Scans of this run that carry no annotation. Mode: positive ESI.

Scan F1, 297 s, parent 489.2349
5-30% at m/z 80.946 / 123.045 / 159.115 / 173.135 / 179.035 / 189.159 / 209.130 / 259.101 / 341.085 / 393.209 / 429.231 / 432.286 / 433.241 / 448.238 / 456.753 / 483.259.
30-100% at m/z 411.221 / 431.279 / 447.239 / 453.256 / 454.263 / 465.252.

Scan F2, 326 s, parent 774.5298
0-5% at m/z 157.079 / 191.062 / 282.866 / 305.096.
5-30% at m/z 90.976 / 153.062 / 158.963 / 165.088 / 186.133 / 226.950 / 241.180 / 304.909 / 344.921 / 438.195 / 440.883 / 449.891 / 512.274 / 567.079 / 638.781 / 663.405 / 708.333.
30-100% at m/z 437.194.

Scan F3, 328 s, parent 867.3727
0-5% at m/z 120.079 / 155.081 / 201.964 / 211.035 / 226.951 / 249.010 / 249.071 / 290.917 / 416.179 / 423.313 / 428.835 / 430.934 / 463.876 / 754.399 / 808.730 / 852.886.
5-30% at m/z 454.172 / 455.175.
30-100% at m/z 453.167.

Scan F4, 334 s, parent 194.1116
5-30% at m/z 79.054 / 94.027 / 102.971 / 105.143 / 123.077 / 128.005 / 136.043 / 139.056 / 150.057 / 150.100 / 164.071.
30-100% at m/z 107.048 / 135.044.

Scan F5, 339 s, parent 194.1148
0-5% at m/z 98.988 / 100.075 / 137.182 / 178.012.
5-30% at m/z 80.059 / 136.046 / 137.045 / 152.902.
30-100% at m/z 107.048 / 135.044.

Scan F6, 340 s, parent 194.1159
0-5% at m/z 98.984.
5-30% at m/z 105.063 / 108.052 / 110.082 / 134.993 / 136.084 / 188.921.
30-100% at m/z 107.047 / 135.044.

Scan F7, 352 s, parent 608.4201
0-5% at m/z 149.131 / 163.150 / 195.138 / 261.184 / 275.197 / 359.283 / 403.765 / 412.775 / 421.273 / 468.276 / 599.901 / 608.416.
5-30% at m/z 339.271 / 358.283 / 403.268 / 412.274 / 431.245 / 432.247 / 449.258 / 450.261 / 467.272.
30-100% at m/z 357.278.

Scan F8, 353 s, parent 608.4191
0-5% at m/z 95.087 / 163.146 / 175.150 / 207.139 / 223.166 / 229.191 / 247.171 / 263.200 / 275.198 / 412.267 / 413.241 / 468.268 / 608.422.
5-30% at m/z 339.267 / 358.282 / 403.270 / 431.245 / 432.250 / 449.257 / 450.260 / 467.269.
30-100% at m/z 357.280.

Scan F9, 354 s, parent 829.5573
0-5% at m/z 184.072 / 357.281 / 433.296 / 439.275 / 633.405 / 757.527 / 826.544.
5-30% at m/z 415.283 / 438.196 / 438.267 / 829.559.
30-100% at m/z 437.193 / 437.265.

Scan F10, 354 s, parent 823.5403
0-5% at m/z 263.207 / 356.145 / 357.278 / 426.024 / 438.401 / 451.257 / 453.267 / 619.381 / 628.909 / 722.670 / 757.536 / 821.513.
5-30% at m/z 415.294 / 431.257 / 437.259 / 438.264 / 449.265 / 600.893 / 627.401 / 627.894 / 628.397.
30-100% at m/z 823.538.

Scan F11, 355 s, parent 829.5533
0-5% at m/z 184.074 / 209.095 / 357.279 / 416.282 / 433.294 / 434.300 / 435.246 / 439.191 / 439.272 / 757.510 / 825.552 / 826.548.
5-30% at m/z 415.283 / 438.190 / 438.267 / 455.286 / 829.559.
30-100% at m/z 437.193 / 437.262.

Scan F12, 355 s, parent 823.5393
0-5% at m/z 415.208 / 429.159 / 433.221 / 469.270 / 630.410.
5-30% at m/z 415.277 / 416.282 / 431.250 / 431.276 / 437.191 / 449.259 / 467.273 / 468.293 / 508.955 / 584.458 / 627.396 / 627.888 / 628.389 / 628.435 / 628.908.
30-100% at m/z 437.262 / 823.538.

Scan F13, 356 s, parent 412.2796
0-5% at m/z 109.061 / 123.124 / 209.157 / 359.306.
5-30% at m/z 119.088 / 135.120 / 136.115 / 161.131 / 177.166 / 181.123 / 195.142 / 215.179 / 216.179 / 221.151 / 227.176 / 247.179 / 275.198 / 287.202 / 339.266 / 358.282 / 396.237.
30-100% at m/z 357.277.

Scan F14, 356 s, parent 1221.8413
0-5% at m/z 826.547 / 827.538 / 828.549 / 832.552.
5-30% at m/z 438.267 / 823.539 / 824.545 / 825.550 / 831.566.
30-100% at m/z 437.264 / 829.556 / 830.559.

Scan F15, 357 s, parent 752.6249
0-5% at m/z 255.215.
5-30% at m/z 126.955 / 171.080 / 221.157 / 350.229 / 357.235 / 358.151 / 361.325 / 365.180 / 401.209 / 413.251 / 416.289 / 417.294 / 433.294 / 434.295 / 438.265 / 613.833 / 617.333 / 623.007 / 705.405.
30-100% at m/z 360.321 / 415.283.

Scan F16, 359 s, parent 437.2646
5-30% at m/z 80.048 / 105.072 / 123.079 / 126.050 / 152.086 / 187.143 / 215.187 / 261.161 / 275.216 / 283.004 / 303.133 / 318.967 / 357.284 / 393.179 / 413.254 / 417.216 / 417.314 / 431.258 / 432.793 / 435.243.
30-100% at m/z 358.283 / 437.262.

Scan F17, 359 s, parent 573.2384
5-30% at m/z 162.927 / 185.078 / 232.908 / 236.175 / 271.118 / 427.164 / 431.248 / 439.259 / 442.193 / 456.276 / 461.236 / 467.275 / 468.270 / 481.953 / 502.244 / 505.249 / 507.259 / 517.248 / 529.242 / 573.242.
30-100% at m/z 437.267 / 438.269.

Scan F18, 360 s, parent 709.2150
5-30% at m/z 175.117 / 190.966 / 226.948 / 270.980 / 320.121 / 357.272 / 389.142 / 397.179 / 415.293 / 437.020 / 438.274 / 449.170 / 449.254 / 505.264 / 506.262 / 528.750 / 573.235 / 574.235 / 599.205 / 664.211 / 665.145.
30-100% at m/z 437.268.

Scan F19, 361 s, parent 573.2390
5-30% at m/z 212.965 / 226.948 / 277.144 / 306.142 / 334.922 / 336.889 / 361.236 / 417.164 / 434.295 / 435.229 / 438.262 / 439.050 / 439.274 / 478.281 / 482.188 / 491.217 / 505.249 / 511.183 / 531.171 / 551.054 / 573.245.
30-100% at m/z 437.264.

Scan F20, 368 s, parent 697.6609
0-5% at m/z 315.144 / 324.185 / 362.919 / 433.146 / 554.812 / 565.003.
5-30% at m/z 173.125 / 186.991 / 195.002 / 226.947 / 254.986 / 298.869 / 316.086 / 344.937 / 361.327 / 370.912 / 378.923 / 466.911 / 482.783 / 488.832 / 681.081.
30-100% at m/z 360.324.

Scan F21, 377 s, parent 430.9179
5-30% at m/z 89.062 / 123.071 / 140.966 / 154.088 / 163.111 / 240.920 / 271.210 / 304.848 / 325.322 / 368.296 / 381.316 / 429.250 / 429.302.
30-100% at m/z 90.977 / 158.964.

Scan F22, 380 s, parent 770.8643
5-30% at m/z 90.976 / 148.952 / 157.051 / 158.964 / 171.079 / 200.952 / 227.956 / 243.947 / 292.861 / 292.922 / 294.942 / 339.283 / 344.892 / 357.289 / 362.932 / 412.899 / 438.198 / 517.842 / 578.784 / 605.291.
30-100% at m/z 226.952 / 437.190.

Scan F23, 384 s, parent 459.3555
5-30% at m/z 95.086 / 111.045 / 117.053 / 120.003 / 128.951 / 184.885 / 184.911 / 185.148 / 202.900 / 226.955 / 232.116 / 252.879 / 258.964 / 268.863 / 271.172 / 441.151.
30-100% at m/z 459.354.

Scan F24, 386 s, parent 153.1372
0-5% at m/z 136.098.
5-30% at m/z 96.081 / 98.083 / 110.070 / 125.105.
30-100% at m/z 153.138.

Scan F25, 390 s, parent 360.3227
0-5% at m/z 358.190.
5-30% at m/z 80.981 / 91.018 / 96.086 / 158.962 / 164.112 / 184.888 / 202.170 / 211.150 / 228.912 / 245.082 / 253.003 / 289.048 / 301.140 / 331.133 / 358.289.
30-100% at m/z 90.976.

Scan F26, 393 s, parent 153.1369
0-5% at m/z 84.063 / 126.110.
5-30% at m/z 79.052 / 96.081 / 99.090 / 109.073 / 110.032 / 111.068 / 111.115 / 134.053 / 137.106.
30-100% at m/z 153.139.

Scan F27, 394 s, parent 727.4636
5-30% at m/z 90.974 / 140.961 / 149.015 / 151.068 / 174.958 / 196.983 / 200.950 / 246.840 / 252.879 / 265.139 / 310.933 / 320.864 / 336.938 / 342.153 / 352.917 / 391.225 / 391.321 / 430.915 / 437.131 / 453.107 / 456.850.
30-100% at m/z 727.460.

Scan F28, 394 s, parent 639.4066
5-30% at m/z 90.976 / 158.964 / 162.011 / 227.874 / 228.875 / 263.161 / 283.263 / 301.143 / 305.243 / 327.236 / 370.100 / 378.918 / 397.246 / 437.189 / 437.256 / 461.293 / 526.146 / 553.287 / 593.217 / 594.177 / 607.376.
30-100% at m/z 639.410.

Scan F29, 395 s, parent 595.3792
0-5% at m/z 128.949 / 296.238 / 314.323 / 321.858 / 326.895 / 347.254 / 386.045 / 409.110 / 436.190 / 592.552 / 593.462.
5-30% at m/z 184.888 / 186.886 / 200.958 / 216.942 / 252.877 / 311.288 / 320.865 / 365.217 / 375.094 / 465.227.
30-100% at m/z 595.381.

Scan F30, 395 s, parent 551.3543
0-5% at m/z 82.943 / 221.175 / 229.154 / 345.185 / 346.235 / 548.391.
5-30% at m/z 140.976 / 167.117 / 215.085 / 240.923 / 243.905 / 280.266 / 310.925 / 345.235 / 363.169 / 422.969 / 438.267 / 465.237 / 466.253 / 549.291 / 549.343.
30-100% at m/z 551.353.

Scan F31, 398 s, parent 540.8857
0-5% at m/z 227.177 / 283.278 / 284.243 / 284.299 / 334.920 / 481.286 / 537.361.
5-30% at m/z 184.886 / 202.954 / 224.877 / 226.951 / 242.893 / 252.878 / 256.261 / 274.277 / 282.268 / 285.305 / 311.292 / 320.867 / 494.183 / 539.276.
30-100% at m/z 200.953.

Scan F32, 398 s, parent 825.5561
5-30% at m/z 90.975 / 184.074 / 200.958 / 216.918 / 216.943 / 226.950 / 239.130 / 254.903 / 311.291 / 352.913 / 355.264 / 377.254 / 378.925 / 488.259 / 556.882 / 608.909 / 708.853 / 786.991 / 788.979 / 822.620.
30-100% at m/z 158.965 / 825.560.

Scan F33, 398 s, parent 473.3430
5-30% at m/z 95.081 / 123.043 / 140.115 / 166.118 / 192.031 / 193.099 / 200.859 / 201.133 / 222.010 / 263.209 / 268.992 / 320.866 / 407.978 / 427.252 / 440.796 / 457.329 / 470.289.
30-100% at m/z 200.952 / 473.346.

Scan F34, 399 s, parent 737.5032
5-30% at m/z 128.954 / 158.960 / 165.057 / 184.070 / 185.069 / 226.946 / 258.909 / 270.973 / 319.062 / 377.237 / 382.934 / 447.745 / 481.186 / 488.910 / 514.977 / 622.738 / 650.859 / 673.518 / 674.499 / 691.506 / 735.428.
30-100% at m/z 737.508.

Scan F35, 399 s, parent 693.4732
5-30% at m/z 158.964 / 159.968 / 184.891 / 200.953 / 216.928 / 216.942 / 252.875 / 266.929 / 269.133 / 287.163 / 292.865 / 294.953 / 341.898 / 346.782 / 354.892 / 355.291 / 377.244 / 389.203 / 452.184 / 558.798.
30-100% at m/z 226.951 / 693.475.

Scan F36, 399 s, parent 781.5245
5-30% at m/z 90.977 / 158.964 / 159.103 / 184.073 / 200.953 / 226.956 / 284.276 / 310.931 / 314.293 / 336.929 / 362.941 / 378.913 / 394.072 / 442.874 / 446.908 / 472.904 / 505.671 / 582.836 / 655.054 / 779.032 / 779.461.
30-100% at m/z 781.522.

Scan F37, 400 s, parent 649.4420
5-30% at m/z 142.983 / 172.996 / 173.981 / 174.952 / 184.892 / 190.920 / 216.925 / 242.925 / 262.861 / 313.202 / 320.866 / 352.917 / 363.290 / 378.923 / 396.271 / 403.281 / 446.749 / 475.192 / 537.172 / 556.470 / 581.270.
30-100% at m/z 649.448.

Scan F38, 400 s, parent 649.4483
5-30% at m/z 119.090 / 124.970 / 152.096 / 158.966 / 174.957 / 174.998 / 200.951 / 202.906 / 213.186 / 226.967 / 245.120 / 264.927 / 283.262 / 309.054 / 311.257 / 361.104 / 378.909 / 379.202 / 447.208 / 453.131 / 647.386.
30-100% at m/z 649.449.

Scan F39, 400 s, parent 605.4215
0-5% at m/z 90.976 / 174.946 / 200.895 / 204.976 / 264.159 / 268.941 / 312.999 / 331.177 / 367.187 / 401.307 / 603.409.
5-30% at m/z 158.966 / 184.083 / 201.950 / 244.022 / 336.922 / 366.915 / 523.776 / 583.355 / 602.407.
30-100% at m/z 200.952 / 605.421.

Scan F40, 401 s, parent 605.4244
0-5% at m/z 90.980 / 221.111 / 223.090 / 249.114 / 261.216 / 262.941 / 277.229 / 322.982 / 336.929 / 358.838 / 383.038 / 414.930 / 563.381 / 602.451.
5-30% at m/z 264.929 / 404.917 / 492.301 / 505.104 / 506.086 / 603.464.
30-100% at m/z 200.952 / 605.427.

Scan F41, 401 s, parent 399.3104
5-30% at m/z 78.041 / 83.085 / 140.958 / 219.170 / 239.145 / 397.463.
30-100% at m/z 399.306.

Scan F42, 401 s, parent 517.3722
0-5% at m/z 135.130 / 174.948 / 216.094 / 259.278 / 384.777 / 419.311.
5-30% at m/z 90.977 / 120.986 / 128.956 / 158.962 / 181.085 / 224.882 / 225.045 / 291.154 / 304.866 / 315.204 / 363.200 / 448.846 / 461.323 / 515.301.
30-100% at m/z 517.372.

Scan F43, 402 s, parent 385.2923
0-5% at m/z 343.140.
5-30% at m/z 96.089 / 114.089 / 128.954 / 164.933 / 184.893 / 224.879 / 300.089 / 315.194 / 383.270.
30-100% at m/z 385.292.

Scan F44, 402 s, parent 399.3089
0-5% at m/z 396.469.
5-30% at m/z 95.086 / 128.956 / 194.932 / 277.213 / 331.184 / 357.147 / 363.267 / 397.290.
30-100% at m/z 399.307.

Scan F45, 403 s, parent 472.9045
5-30% at m/z 132.965 / 141.086 / 158.963 / 201.126 / 210.987 / 213.055 / 214.239 / 226.953 / 248.164 / 289.085 / 307.224 / 319.216 / 336.927 / 337.221 / 344.222 / 393.218 / 415.274 / 433.228 / 443.769 / 471.278 / 471.327.
30-100% at m/z 200.952.

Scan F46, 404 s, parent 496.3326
0-5% at m/z 312.818 / 315.188 / 413.248 / 493.228.
5-30% at m/z 83.057 / 90.975 / 91.978 / 193.083 / 226.870 / 230.251 / 250.882 / 251.062 / 311.836 / 349.186 / 362.925 / 371.167 / 451.194 / 459.356 / 494.231.
30-100% at m/z 158.964 / 226.949 / 496.330.

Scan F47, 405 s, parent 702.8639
0-5% at m/z 83.061 / 118.054 / 167.992 / 219.743 / 227.954 / 252.870 / 270.932 / 273.129 / 299.060 / 336.928 / 359.926 / 361.336 / 362.325 / 430.841 / 487.174 / 520.793 / 646.392.
5-30% at m/z 90.975 / 158.962 / 362.854 / 362.924.
30-100% at m/z 226.950.

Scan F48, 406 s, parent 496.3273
5-30% at m/z 83.059 / 104.994 / 109.099 / 151.071 / 155.107 / 226.871 / 227.003 / 250.168 / 293.131 / 293.873 / 294.940 / 302.252 / 311.136 / 323.277 / 344.754 / 435.231 / 494.239 / 494.319.
30-100% at m/z 90.976 / 158.963 / 226.950 / 496.321.

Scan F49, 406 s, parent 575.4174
5-30% at m/z 125.065 / 139.042 / 158.968 / 199.056 / 200.955 / 207.134 / 221.136 / 226.954 / 281.248 / 283.268 / 302.857 / 344.845 / 346.790 / 435.329 / 437.269 / 438.185 / 439.132 / 509.250 / 557.252 / 573.274 / 573.439.
30-100% at m/z 575.411.

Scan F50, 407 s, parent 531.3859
0-5% at m/z 90.976 / 151.075 / 192.918 / 197.074 / 256.254 / 260.090 / 298.909 / 302.853 / 310.847 / 346.781 / 455.320.
5-30% at m/z 85.107 / 158.963 / 184.893 / 200.953 / 201.951 / 226.952 / 256.992 / 283.265 / 285.274 / 349.186.
30-100% at m/z 531.385.

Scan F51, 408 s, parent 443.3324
0-5% at m/z 86.096 / 179.107 / 212.238 / 285.146 / 302.855 / 325.017 / 334.117 / 348.111 / 359.028 / 360.031 / 369.184 / 376.320 / 377.241 / 403.146 / 405.205 / 441.362.
5-30% at m/z 175.030 / 428.232.
30-100% at m/z 443.336.

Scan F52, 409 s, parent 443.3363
0-5% at m/z 317.281 / 359.030 / 388.279 / 422.116.
5-30% at m/z 128.952 / 167.107 / 173.083 / 184.887 / 218.922 / 303.867 / 377.242 / 397.298 / 423.296.
30-100% at m/z 443.334.

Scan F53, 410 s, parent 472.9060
5-30% at m/z 80.945 / 132.983 / 134.999 / 158.964 / 160.921 / 171.140 / 201.948 / 211.081 / 226.951 / 227.202 / 250.189 / 297.237 / 327.218 / 404.194 / 417.286 / 431.265 / 440.230 / 449.185 / 471.322.
30-100% at m/z 200.952.

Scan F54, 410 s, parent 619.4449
5-30% at m/z 133.987 / 252.871 / 267.937 / 274.929 / 290.925 / 292.917 / 311.290 / 331.953 / 333.954 / 351.959 / 352.946 / 393.973 / 416.958 / 455.994 / 457.974 / 602.023 / 616.434.
30-100% at m/z 475.998 / 477.992 / 540.007 / 558.018 / 619.443.

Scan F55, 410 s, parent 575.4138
5-30% at m/z 99.080 / 106.965 / 158.962 / 181.046 / 189.065 / 200.953 / 226.941 / 252.118 / 268.950 / 336.935 / 346.791 / 347.788 / 362.037 / 378.925 / 435.245 / 437.271 / 438.175 / 513.212 / 525.342 / 573.438 / 573.493.
30-100% at m/z 575.415.

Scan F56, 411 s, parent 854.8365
5-30% at m/z 90.976 / 132.982 / 174.951 / 200.949 / 211.031 / 226.951 / 242.939 / 243.940 / 310.148 / 311.935 / 336.921 / 363.207 / 406.892 / 446.899 / 514.802 / 514.890 / 515.333 / 515.900 / 582.873 / 851.525.
30-100% at m/z 310.928 / 378.914.

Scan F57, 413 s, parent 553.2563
0-5% at m/z 80.945 / 83.084 / 99.044 / 158.964 / 210.050 / 225.049 / 226.949 / 227.171 / 256.264 / 284.271 / 286.313 / 298.347 / 331.109 / 420.202 / 436.980 / 438.276 / 485.115 / 551.355 / 551.638.
5-30% at m/z 419.185 / 550.625.
30-100% at m/z 553.257.

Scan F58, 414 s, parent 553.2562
0-5% at m/z 80.948 / 89.061 / 128.953 / 162.909 / 174.959 / 211.027 / 226.878 / 226.953 / 253.204 / 280.993 / 289.132 / 306.918 / 315.155 / 485.100 / 487.354 / 493.371 / 551.226.
5-30% at m/z 419.185 / 550.626 / 551.367 / 551.627.
30-100% at m/z 553.257.

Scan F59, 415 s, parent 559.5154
5-30% at m/z 151.001 / 158.965 / 175.999 / 213.099 / 216.939 / 226.947 / 256.262 / 264.927 / 355.180 / 357.146 / 358.149 / 425.131 / 471.310 / 489.297 / 502.410 / 515.193 / 526.828 / 556.253 / 556.335 / 556.462 / 556.534.
30-100% at m/z 559.516.

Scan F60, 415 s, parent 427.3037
0-5% at m/z 128.116 / 156.987 / 168.149 / 183.092 / 185.052 / 190.009 / 228.231 / 265.262 / 301.148 / 316.124 / 332.962 / 358.129 / 359.134.
5-30% at m/z 184.887 / 226.952 / 242.843 / 315.120 / 357.131 / 425.286.
30-100% at m/z 90.976 / 158.964 / 427.306.

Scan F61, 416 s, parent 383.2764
0-5% at m/z 323.142 / 337.280 / 367.221.
5-30% at m/z 95.028 / 148.935 / 164.151 / 169.045 / 263.127 / 268.047 / 316.196 / 339.242.
30-100% at m/z 383.277.

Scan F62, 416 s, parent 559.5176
0-5% at m/z 90.974 / 132.965 / 148.083 / 216.920 / 241.248 / 251.154 / 256.264 / 285.149 / 312.294 / 312.314 / 331.218 / 332.296 / 337.047 / 418.304 / 491.298 / 502.388 / 525.855 / 556.299.
5-30% at m/z 158.963 / 284.257 / 357.149.
30-100% at m/z 559.520.

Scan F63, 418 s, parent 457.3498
0-5% at m/z 125.020 / 140.957 / 228.236 / 233.000 / 322.972 / 331.173.
5-30% at m/z 90.973 / 116.997 / 145.027 / 154.122 / 182.893 / 184.890 / 252.876 / 268.297 / 324.154 / 348.147 / 363.156 / 403.292 / 455.157.
30-100% at m/z 457.353.

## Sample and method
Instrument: maXis
Study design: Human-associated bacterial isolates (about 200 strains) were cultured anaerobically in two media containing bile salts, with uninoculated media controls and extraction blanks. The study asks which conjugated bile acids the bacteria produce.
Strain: Clostridium cadaveris CC44_001G
Method: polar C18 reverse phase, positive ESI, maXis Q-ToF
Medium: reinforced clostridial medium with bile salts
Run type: medium control
Extract: methanol
Time: 72 h anaerobic incubation
Study: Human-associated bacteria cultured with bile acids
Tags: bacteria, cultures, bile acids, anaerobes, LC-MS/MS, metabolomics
